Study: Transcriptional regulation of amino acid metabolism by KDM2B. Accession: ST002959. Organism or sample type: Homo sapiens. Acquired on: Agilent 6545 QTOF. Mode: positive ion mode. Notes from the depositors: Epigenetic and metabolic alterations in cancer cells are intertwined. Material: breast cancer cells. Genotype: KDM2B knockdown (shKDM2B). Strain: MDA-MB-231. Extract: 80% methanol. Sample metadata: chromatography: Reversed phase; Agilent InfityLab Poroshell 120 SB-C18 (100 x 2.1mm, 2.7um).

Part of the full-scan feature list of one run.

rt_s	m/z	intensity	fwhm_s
1069	561.4945	1.5e5	46
1070	553.4285	2.8e5	10
1070	375.3098	2.7e5	3
1071	391.2836	4.2e5	33
1071	94.0654	2.8e5	238
1071	274.2730	2.8e5	155
1071	226.9509	1.6e5	22
1072	331.2473	1.1e6	31
1072	522.3519	9.2e5	13
1072	442.4434	8.8e5	50
1072	550.6270	2.7e5	8
1072	328.2837	1.5e5	3
1072	477.2911	5.0e5	8
1072	550.3818	3.9e5	6
1072	468.4576	3.7e5	29
1072	301.3202	3.5e5	4
1072	293.1734	1.5e5	66
1073	330.2988	2.6e5	11
1073	269.2463	2.0e5	6
1073	353.2654	1.5e5	4
1074	356.3507	1.3e6	6
1074	523.3553	2.7e5	13
1074	401.4085	2.4e5	4
1075	299.2570	1.3e6	4
1075	316.2840	1.2e6	4
1075	116.1434	8.2e5	68
1075	539.5414	5.8e5	22
1075	281.2463	5.4e5	6
1075	470.4741	5.0e5	43
1075	354.3351	4.6e5	6
1075	321.2389	2.2e5	4
1075	344.3151	1.7e5	4
1076	535.3993	1.7e5	6
1076	205.1612	1.5e5	69
1077	509.5035	4.5e5	15
1078	86.0967	5.5e5	256
1078	370.3664	4.0e5	5
1078	353.3410	3.8e5	4
1079	215.1636	2.0e5	4
1079	200.1640	1.3e6	4
1079	216.1586	4.4e5	5
1079	403.3518	3.6e5	5
1079	371.3691	2.6e5	34
1080	122.9746	3.7e5	30
1080	545.4764	2.9e5	46
1080	761.5875	2.5e5	48
1080	600.4119	2.4e5	51
1080	471.4774	1.8e5	32
1080	510.5057	1.5e5	15
1081	582.5913	1.5e6	24
1081	506.4196	4.3e5	43
1081	707.6029	3.7e5	48
1081	730.4523	2.2e5	3
1081	904.8210	1.8e5	55
1081	450.3570	1.6e5	24
1081	269.2577	1.6e5	10
1081	447.3454	1.2e6	13
1081	434.3332	9.8e5	39
1081	478.3881	9.0e5	41
1081	386.3039	4.7e5	4
1081	401.3803	2.7e5	20
1081	400.3770	2.4e5	9
1081	734.6317	2.3e5	47
1081	673.5648	1.9e5	52
1081	131.9749	1.8e5	9
1083	706.5999	5.7e5	52
1083	559.4919	1.5e6	46
1083	585.5433	1.2e6	46
1083	671.5631	1.0e6	48
1083	376.3412	5.9e5	5
1083	571.5282	4.8e5	32
1083	242.2105	4.0e5	66
1083	903.8200	4.0e5	52
1083	477.4147	3.7e5	57
1083	239.2359	3.6e5	6
1083	409.3847	3.5e5	101
1083	709.5970	2.6e5	22
1083	862.7519	2.6e5	48
1083	929.8372	2.6e5	41
1083	431.2074	2.5e5	5
1083	528.4678	2.4e5	44
1083	914.8203	1.7e5	31
1083	315.3071	1.7e5	41
1083	131.9610	1.6e5	15
1084	536.1638	4.4e5	8
1084	810.7898	4.1e5	40
1084	374.3067	3.7e5	3
1084	436.4328	3.1e5	53
1084	324.3246	2.4e5	6
1084	507.4236	1.5e5	41
1086	509.3723	2.7e5	6
1086	435.3359	1.7e5	34
1086	108.0807	1.6e5	115
1086	282.2781	1.1e6	5
1086	270.2779	1.7e5	6
1088	452.3928	9.1e5	13
1088	408.3668	4.7e5	13
1088	89.1157	4.5e5	218
1088	628.1937	2.8e5	4
1088	425.3796	1.5e5	57
1088	286.2727	1.4e5	5
1088	476.4118	1.1e6	53
1088	412.4037	6.4e5	85
1088	902.8176	5.3e5	57
1088	928.8360	3.6e5	42
1088	504.4430	3.3e5	41
1088	332.3305	3.2e5	15
1088	123.0803	3.2e5	8
1088	522.4356	2.3e5	34
1088	269.2464	2.2e5	8
1089	610.6232	9.4e5	30
1089	444.4221	8.6e5	85
1089	527.4660	5.7e5	30
1089	479.3920	3.4e5	37
1089	91.0563	2.9e5	9
1090	628.4979	9.8e5	6
1090	760.5823	4.9e5	55
1090	405.2983	3.7e5	29
1090	476.2998	3.4e5	12
1090	638.6537	3.1e5	37
1090	354.3351	3.5e5	5
1090	716.5508	1.9e5	7
1092	475.2968	1.2e6	13
1092	492.3232	6.3e5	10
1092	473.4567	1.5e5	69
1092	521.3571	1.5e5	13
1093	637.4679	2.0e5	8
1093	83.0608	1.7e5	7
1094	318.2994	3.4e5	6
1094	681.4921	1.6e5	6
1095	441.4105	4.0e5	73
1095	615.4541	2.7e5	8
1095	659.4802	1.6e5	7
1095	323.2551	1.6e5	5
1096	344.2247	5.7e5	27
1096	571.4276	2.9e5	6
1096	593.4400	2.6e5	7
1096	453.3963	2.4e5	13
1096	549.4157	2.1e5	8
1097	135.0320	4.3e5	20
1097	520.3548	4.1e5	15
1097	587.5477	3.4e5	29
1097	548.3852	3.2e5	15
1097	256.2627	3.0e5	14
1097	349.2580	3.0e5	14
1097	632.5617	2.0e5	14
1097	407.2783	1.8e5	4
1099	403.2493	6.9e5	8
1099	482.3222	1.7e5	4
1099	414.2503	1.7e5	8
1100	355.2511	5.4e5	8
1100	401.3399	4.0e5	5
1100	387.2774	2.8e5	6
1100	489.3116	1.7e5	7
1100	369.2305	1.7e5	11
1100	459.3011	1.6e5	6
1101	297.2779	4.2e5	6
1101	369.3511	1.6e5	14
1102	315.2885	1.8e5	4
1103	270.2779	4.2e5	5
1103	328.3201	2.2e5	6
1104	283.2623	1.0e6	6
1104	300.2884	2.9e5	6
1105	134.0349	2.5e5	82
1105	166.0858	2.1e5	6
1105	80.9482	1.5e5	13
1107	408.3668	1.7e5	7
1108	588.5553	9.8e5	84
1108	658.5237	1.7e5	15
1109	308.2935	3.8e5	6
1109	452.3928	2.4e5	7
1111	83.0608	1.8e5	28
1112	190.0381	2.6e5	32
1112	278.9690	2.4e5	26
1112	213.1842	1.9e5	12
1113	144.9803	2.9e5	29
1113	209.0326	1.9e5	27
1113	294.9417	1.6e5	16
1114	84.9601	1.0e6	40
1114	374.3256	2.8e5	8
1114	246.9428	2.4e5	24
1114	125.9859	6.4e5	36
1115	177.0063	9.3e5	32
1115	524.3694	2.2e5	10
1116	103.0066	6.7e5	35
1116	153.0047	6.4e5	39
1116	167.9823	1.7e5	39
1120	138.9829	3.2e5	26
1120	166.0858	2.4e5	15
1120	195.0172	1.5e5	68
1122	162.0054	1.9e5	157
1123	208.0109	2.7e5	201
1124	199.0105	6.2e5	199
1125	120.9792	1.3e6	197
1127	168.9799	8.5e5	205
1127	174.9752	5.7e5	28
1127	121.9870	3.8e5	229
1127	262.9155	1.9e5	53
1127	172.9783	9.3e5	28
1127	114.0661	2.8e5	34
1127	294.9415	1.7e5	19
1128	177.9802	6.9e5	261
1128	201.0058	2.3e5	179
1129	130.9872	4.0e5	274
1129	112.9998	2.0e5	55
1131	91.0563	5.8e5	54
1132	131.1540	4.9e5	26
1132	141.0498	2.4e5	25
1134	128.9794	2.9e5	32
1136	126.9812	6.3e5	29
1136	143.1539	2.4e5	29
1137	171.9786	3.6e5	31
1138	398.8769	2.6e5	24
1139	131.9609	3.2e5	116
1139	180.1012	1.4e5	76
1139	399.1282	3.7e5	25
1143	139.0542	4.1e5	33
1143	165.9874	3.1e5	80
1144	114.0661	3.0e5	15
1144	152.0080	1.6e5	12
1145	98.9843	1.3e6	75
1146	399.3790	1.6e5	22
1146	177.1381	4.3e5	32
1146	592.9401	4.0e5	42
1147	191.1537	6.3e5	34
1149	192.0077	8.0e5	47
1150	608.9333	1.9e5	39
1150	156.9524	1.6e5	75
1152	145.1696	1.7e5	36
1155	182.0231	1.2e6	36
1155	160.9896	5.7e5	52
1157	232.1802	5.5e5	33
1162	153.0334	2.5e5	53
1163	125.0386	5.9e5	81
1164	149.9969	4.8e5	54
1164	295.9268	2.3e5	44
1165	158.0960	2.2e5	7
1170	194.0067	4.9e5	61
1170	185.9732	4.2e5	80
1170	114.0662	3.3e5	264
1170	205.0024	3.3e5	167
1170	119.9867	2.6e5	81
1170	465.3764	1.5e5	99
1172	294.9190	4.9e5	58
1173	606.9177	2.1e5	99
1173	158.0120	1.6e5	6
1181	187.9706	1.5e5	71
1187	197.0058	3.1e5	55
1188	172.0321	2.8e5	72
1192	168.0075	3.8e5	70
1199	128.1068	3.4e5	53
1204	280.9034	1.8e5	100
1211	145.9895	2.1e5	106
1212	179.9912	1.6e5	90
1219	308.8977	1.7e5	90
1226	131.9497	1.8e5	15
1242	131.9609	1.5e5	4
1266	128.0704	3.0e5	6
1269	182.9843	1.6e5	191
1271	184.9849	3.3e5	248
1279	172.9767	1.1e6	138
1297	128.1069	3.1e5	51
1313	190.9868	1.7e5	256
1313	128.9506	1.5e5	242
1328	100.1123	3.5e5	8
1339	436.4329	1.7e5	207
1415	114.0550	2.5e5	9
1423	172.9767	6.6e5	9
1426	114.0663	2.5e5	12
1461	114.0550	2.4e5	11
1470	114.0663	2.3e5	5
1506	114.0550	2.4e5	13
1517	114.0663	2.5e5	6
1529	136.9892	3.5e5	25
1550	114.0663	2.4e5	10
1554	136.9892	3.9e5	110
1554	114.0550	2.5e5	5
1561	114.0663	2.3e5	5
1562	114.0550	2.4e5	7
1573	114.0663	2.4e5	8
1599	114.0550	2.4e5	22
1619	114.0663	2.4e5	15
1651	114.0663	2.3e5	5
1664	114.0914	2.6e5	27
1733	114.0550	2.3e5	10
1742	114.0550	2.2e5	8
1758	114.0914	2.2e5	6
1766	114.0550	2.2e5	4
1778	114.0550	2.3e5	12
1781	114.0914	2.1e5	5
1790	114.0663	2.2e5	7
